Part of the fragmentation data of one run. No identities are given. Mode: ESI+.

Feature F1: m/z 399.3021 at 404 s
- 128.9375 (20)
- 154.9591 (6)
- 230.2258 (11)
- 234.0472 (8)
- 236.0580 (7)
- 277.2023 (5)
- 285.1286 (10)
- 287.1128 (9)
- 339.2097 (9)
- 377.9167 (12)
- 399.3036 (100)

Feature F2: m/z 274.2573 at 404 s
- 100.0560 (17)
- 106.0680 (25)
- 124.0695 (18)
- 196.1020 (24)
- 212.2193 (24)
- 256.2526 (100)
- 257.2580 (17)
- 272.3134 (34)

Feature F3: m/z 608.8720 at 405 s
- 83.0404 (4)
- 90.9568 (12)
- 107.9464 (4)
- 121.0856 (4)
- 146.9904 (4)
- 158.9516 (3)
- 184.8745 (3)
- 200.9385 (100)
- 201.9480 (4)
- 225.0337 (4)
- 226.9431 (9)
- 242.9239 (3)
- 269.1278 (3)
- 269.9339 (3)
- 321.2310 (3)
- 321.8524 (3)
- 336.9213 (9)
- 404.9193 (3)
- 405.9246 (3)
- 559.3933 (3)
- 605.4120 (9)
- 606.4380 (13)

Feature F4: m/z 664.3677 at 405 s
- 185.8737 (12)
- 200.9392 (47)
- 218.1499 (13)
- 226.1620 (15)
- 226.9393 (37)
- 252.8684 (19)
- 301.1723 (13)
- 311.2837 (17)
- 320.8606 (36)
- 346.7979 (13)
- 349.1672 (15)
- 361.2216 (13)
- 394.9006 (18)
- 414.7713 (17)
- 420.9032 (14)
- 437.1998 (16)
- 475.2415 (18)
- 495.2451 (15)
- 608.3144 (40)
- 628.3923 (13)
- 661.4459 (13)
- 664.3668 (100)

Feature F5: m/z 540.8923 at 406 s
- 82.0479 (5)
- 90.9572 (12)
- 123.0230 (5)
- 134.9883 (5)
- 158.9527 (7)
- 200.9390 (100)
- 226.1726 (5)
- 226.9411 (7)
- 252.8641 (12)
- 256.2529 (15)
- 283.2469 (15)
- 284.2882 (6)
- 285.2948 (5)
- 309.2775 (5)
- 311.2837 (13)
- 317.1441 (7)
- 336.9203 (6)
- 372.2888 (5)
- 405.3840 (5)
- 407.2408 (17)
- 408.2423 (12)
- 409.1263 (5)

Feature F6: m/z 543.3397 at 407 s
- 121.0134 (7)
- 200.9389 (100)
- 226.9407 (25)
- 232.1187 (8)
- 252.8667 (16)
- 256.2510 (36)
- 274.7582 (7)
- 283.2585 (17)
- 284.2817 (16)
- 294.8600 (15)
- 311.2831 (17)
- 320.8529 (7)
- 407.2341 (65)
- 407.2964 (9)
- 408.2401 (37)
- 476.2900 (21)
- 477.2964 (9)
- 487.2710 (7)
- 540.4911 (7)
- 540.5331 (30)
- 541.5428 (10)
- 543.3407 (39)

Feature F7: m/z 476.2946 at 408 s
- 153.0321 (1)
- 212.1878 (1)
- 237.0978 (1)
- 240.2241 (2)
- 241.2251 (3)
- 250.1745 (2)
- 273.1350 (1)
- 295.1766 (1)
- 299.0489 (2)
- 305.1679 (1)
- 343.2148 (1)
- 364.7918 (2)
- 418.2089 (3)
- 420.2347 (4)
- 421.2252 (2)
- 437.4899 (1)
- 441.8100 (1)
- 473.3394 (2)
- 474.1830 (1)
- 474.2754 (17)
- 474.3403 (2)
- 476.2933 (100)

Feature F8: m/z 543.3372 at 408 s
- 88.0567 (6)
- 132.9462 (6)
- 158.9520 (6)
- 200.9394 (100)
- 205.1041 (7)
- 226.8714 (13)
- 252.8652 (19)
- 256.2560 (38)
- 284.2844 (12)
- 285.2900 (7)
- 311.2835 (21)
- 312.2901 (11)
- 322.1758 (6)
- 407.2358 (70)
- 408.2436 (18)
- 409.2455 (6)
- 474.9970 (6)
- 476.2887 (8)
- 477.2998 (10)
- 540.5289 (14)
- 541.5272 (8)
- 543.3448 (26)

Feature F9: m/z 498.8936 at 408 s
- 76.0615 (6)
- 83.0404 (8)
- 90.9560 (41)
- 158.9484 (78)
- 200.9402 (4)
- 226.8622 (5)
- 226.9389 (100)
- 227.9380 (5)
- 240.1425 (6)
- 240.2686 (9)
- 252.8688 (20)
- 283.2575 (7)
- 294.9331 (5)
- 320.8521 (7)
- 349.1227 (5)
- 357.1448 (8)
- 357.4314 (6)
- 434.2851 (5)
- 496.2951 (9)
- 496.3300 (9)
- 496.5003 (6)
- 497.3315 (9)

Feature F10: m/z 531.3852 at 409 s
- 106.0316 (7)
- 120.9693 (7)
- 124.0663 (7)
- 158.9479 (13)
- 159.9513 (8)
- 191.0147 (7)
- 200.9365 (11)
- 283.2531 (66)
- 284.9040 (9)
- 298.2718 (8)
- 312.2883 (9)
- 348.8112 (7)
- 389.2601 (7)
- 477.2965 (9)
- 488.1783 (10)
- 503.8155 (10)
- 524.8564 (13)
- 528.4382 (8)
- 528.4925 (10)
- 529.3160 (9)
- 529.3727 (11)
- 531.3823 (100)

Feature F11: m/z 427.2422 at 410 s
- 90.9564 (100)
- 105.0531 (6)
- 123.0232 (11)
- 136.0701 (7)
- 138.9868 (8)
- 158.9497 (80)
- 167.0918 (7)
- 184.8780 (9)
- 200.1916 (9)
- 206.8418 (7)
- 223.9059 (6)
- 226.9397 (14)
- 294.1541 (6)
- 315.1050 (9)
- 346.1035 (8)
- 346.7755 (6)
- 357.1393 (25)
- 361.2205 (4)
- 371.3005 (6)
- 375.1523 (8)
- 425.2837 (9)
- 427.2460 (5)

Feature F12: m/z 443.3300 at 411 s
- 108.0709 (9)
- 128.9378 (18)
- 162.8893 (5)
- 184.8733 (13)
- 190.0249 (6)
- 195.9878 (8)
- 198.9397 (6)
- 238.1288 (5)
- 240.1828 (6)
- 307.1445 (7)
- 356.2031 (5)
- 377.2429 (7)
- 403.1471 (6)
- 406.9196 (7)
- 407.2520 (9)
- 441.3431 (6)
- 443.3338 (100)

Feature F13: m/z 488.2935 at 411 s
- 80.9301 (13)
- 83.0385 (5)
- 90.9589 (12)
- 128.9353 (7)
- 146.9825 (6)
- 184.8722 (6)
- 195.9151 (8)
- 200.0897 (5)
- 216.9515 (7)
- 311.2878 (5)
- 335.1783 (6)
- 343.1873 (6)
- 376.2560 (7)
- 377.2478 (6)
- 410.2970 (7)
- 434.2261 (6)
- 456.2525 (6)
- 461.2827 (8)
- 485.0963 (10)
- 486.0991 (6)
- 486.4749 (7)
- 488.2957 (100)

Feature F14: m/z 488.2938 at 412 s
- 80.9304 (13)
- 90.9555 (14)
- 128.9344 (10)
- 129.9353 (9)
- 158.9444 (13)
- 184.8725 (12)
- 216.9091 (9)
- 217.9346 (8)
- 226.9406 (8)
- 240.9131 (11)
- 284.7982 (8)
- 370.2266 (13)
- 404.0310 (10)
- 411.8574 (8)
- 420.2310 (8)
- 431.2317 (9)
- 432.2273 (41)
- 470.4670 (8)
- 485.2427 (8)
- 485.2868 (9)
- 485.3471 (8)
- 488.2925 (100)

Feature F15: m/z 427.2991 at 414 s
- 90.9581 (100)
- 111.0256 (6)
- 120.9699 (6)
- 147.0983 (6)
- 158.9511 (58)
- 170.0236 (7)
- 226.9400 (38)
- 226.9965 (8)
- 271.1606 (5)
- 301.1305 (10)
- 315.1289 (8)
- 357.1402 (16)
- 390.2108 (6)
- 425.2823 (15)

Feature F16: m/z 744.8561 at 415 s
- 90.9566 (10)
- 120.9672 (5)
- 129.9413 (5)
- 200.9412 (100)
- 226.9391 (12)
- 229.0425 (5)
- 268.9247 (6)
- 279.1456 (7)
- 336.9223 (52)
- 337.8500 (5)
- 368.8871 (5)
- 369.2006 (6)
- 378.9124 (7)
- 385.3358 (6)
- 404.8640 (5)
- 404.9129 (12)
- 456.8456 (5)
- 472.9008 (9)
- 511.2535 (16)
- 540.9034 (7)
- 636.3376 (5)
- 741.5978 (9)

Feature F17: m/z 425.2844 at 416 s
- 90.9576 (81)
- 121.0004 (38)
- 167.0896 (45)
- 184.8713 (35)
- 222.9671 (40)
- 240.2225 (40)
- 263.8793 (30)
- 301.1295 (100)
- 311.2832 (40)
- 315.1164 (75)
- 357.1353 (76)
- 358.1442 (53)
- 381.2938 (24)
- 382.2991 (29)
- 391.6519 (44)
- 423.1306 (32)
- 423.1830 (41)
- 423.2528 (44)

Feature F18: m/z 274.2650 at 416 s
- 80.9325 (10)
- 84.0634 (7)
- 86.0404 (7)
- 88.0554 (8)
- 100.0577 (9)
- 101.0603 (9)
- 102.0752 (12)
- 106.0686 (20)
- 107.8579 (7)
- 127.0380 (9)
- 146.9837 (8)
- 150.0837 (24)
- 152.1013 (8)
- 156.1220 (9)
- 167.0590 (12)
- 191.0751 (6)
- 230.2436 (6)
- 254.2405 (12)
- 256.1400 (9)
- 256.2524 (22)
- 257.2596 (6)
- 274.2656 (100)

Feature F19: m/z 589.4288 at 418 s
- 123.0179 (9)
- 140.0591 (13)
- 152.0577 (9)
- 158.9477 (20)
- 175.0197 (8)
- 184.8788 (41)
- 189.0699 (9)
- 200.9425 (13)
- 218.9045 (11)
- 250.1734 (13)
- 252.8689 (26)
- 301.1633 (8)
- 320.8543 (16)
- 336.3171 (8)
- 348.2116 (10)
- 403.3152 (11)
- 437.1897 (13)
- 499.4170 (9)
- 519.3667 (9)
- 587.4249 (17)
- 587.8543 (9)
- 589.4236 (100)

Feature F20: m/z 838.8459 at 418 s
- 90.9575 (4)
- 135.0133 (3)
- 158.9471 (14)
- 175.0233 (3)
- 200.9340 (5)
- 216.9087 (4)
- 226.9401 (100)
- 294.9278 (6)
- 337.1553 (3)
- 362.9174 (27)
- 363.9205 (3)
- 378.2499 (4)
- 378.9102 (5)
- 388.1151 (3)
- 394.9760 (3)
- 420.8896 (3)
- 430.9112 (36)
- 432.9119 (3)
- 436.1655 (3)
- 498.8972 (5)
- 566.8810 (4)
- 633.2859 (3)

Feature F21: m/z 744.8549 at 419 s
- 84.0439 (3)
- 90.9577 (12)
- 128.9405 (4)
- 200.9392 (100)
- 201.9457 (7)
- 226.9420 (16)
- 264.9232 (4)
- 272.9414 (3)
- 281.0884 (3)
- 310.8878 (4)
- 334.2738 (3)
- 336.9149 (36)
- 349.1232 (3)
- 404.9046 (8)
- 458.2351 (3)
- 472.9077 (6)
- 540.8893 (3)
- 658.2922 (4)
- 664.0604 (3)
- 676.4595 (3)
- 740.3773 (4)
- 741.6031 (5)

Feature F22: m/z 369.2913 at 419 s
- 184.8716 (18)
- 186.8790 (11)
- 192.1071 (8)
- 230.1007 (5)
- 250.9537 (7)
- 268.0695 (10)
- 323.2354 (9)
- 351.3402 (8)
- 369.2893 (100)

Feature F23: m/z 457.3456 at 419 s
- 85.0454 (9)
- 97.0214 (8)
- 119.0700 (6)
- 119.9851 (12)
- 120.9670 (8)
- 142.9416 (11)
- 147.0629 (12)
- 184.8758 (44)
- 189.0482 (10)
- 227.1281 (7)
- 252.8618 (7)
- 259.1317 (7)
- 333.1489 (7)
- 373.1930 (11)
- 390.1938 (6)
- 419.3465 (5)
- 455.2658 (5)
- 457.3501 (100)

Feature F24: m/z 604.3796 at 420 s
- 90.9559 (2)
- 128.9341 (6)
- 158.9522 (4)
- 173.0098 (2)
- 174.9355 (4)
- 200.9400 (64)
- 226.9401 (2)
- 268.9230 (3)
- 302.8530 (3)
- 310.9110 (3)
- 322.2786 (2)
- 334.2032 (2)
- 336.9154 (4)
- 368.1104 (2)
- 369.1570 (2)
- 474.2488 (3)
- 545.4116 (2)
- 548.3203 (11)
- 549.3166 (3)
- 600.3848 (3)
- 602.3654 (11)
- 604.3805 (100)

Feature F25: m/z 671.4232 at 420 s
- 128.9373 (17)
- 140.0540 (8)
- 158.9489 (10)
- 167.0373 (7)
- 176.0128 (8)
- 182.8785 (6)
- 200.9406 (80)
- 226.9384 (10)
- 264.9171 (9)
- 336.9282 (17)
- 352.1729 (8)
- 360.2103 (37)
- 361.2148 (41)
- 407.2333 (46)
- 408.2416 (15)
- 446.3195 (8)
- 486.7227 (7)
- 604.3859 (19)
- 615.3523 (9)
- 624.8245 (9)
- 669.3099 (7)
- 671.4237 (100)

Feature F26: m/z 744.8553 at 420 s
- 90.9559 (3)
- 140.0558 (3)
- 158.8848 (3)
- 158.9507 (8)
- 172.9398 (3)
- 200.9378 (100)
- 201.9391 (4)
- 224.9630 (3)
- 226.9386 (5)
- 271.9670 (3)
- 323.0873 (3)
- 336.9178 (37)
- 337.9179 (4)
- 344.9408 (3)
- 369.2028 (3)
- 403.2911 (3)
- 404.9077 (16)
- 473.9040 (4)
- 474.2841 (3)
- 511.8117 (3)
- 582.8486 (3)
- 741.3982 (3)

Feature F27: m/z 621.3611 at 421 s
- 90.9579 (7)
- 200.9382 (5)
- 311.1078 (4)
- 311.2997 (3)
- 338.3410 (4)
- 340.3475 (5)
- 349.9599 (3)
- 352.9037 (4)
- 354.8247 (4)
- 354.9330 (4)
- 503.3343 (3)
- 519.2846 (5)
- 520.2951 (4)
- 521.3018 (14)
- 522.3126 (6)
- 540.0005 (6)
- 565.3273 (4)
- 566.2993 (4)
- 607.3956 (4)
- 618.4340 (4)
- 619.4341 (7)
- 621.3588 (100)

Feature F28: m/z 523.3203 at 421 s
- 83.0418 (8)
- 107.9486 (7)
- 113.0581 (8)
- 148.9747 (12)
- 158.9470 (9)
- 184.8758 (13)
- 192.0618 (9)
- 226.2086 (8)
- 240.2643 (11)
- 252.8667 (48)
- 301.1275 (8)
- 301.2049 (7)
- 307.1486 (12)
- 320.8547 (11)
- 421.0013 (10)
- 457.3227 (7)
- 465.2382 (10)
- 466.2561 (11)
- 467.2663 (11)
- 521.2606 (18)
- 521.3068 (100)
- 523.3235 (89)

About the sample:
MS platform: maXis
Medium: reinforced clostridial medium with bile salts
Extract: methanol
Strain: Propionibacterium acnes HL025PA2
Run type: medium control
Method: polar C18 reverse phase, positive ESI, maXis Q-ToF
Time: 72 h anaerobic incubation
Title: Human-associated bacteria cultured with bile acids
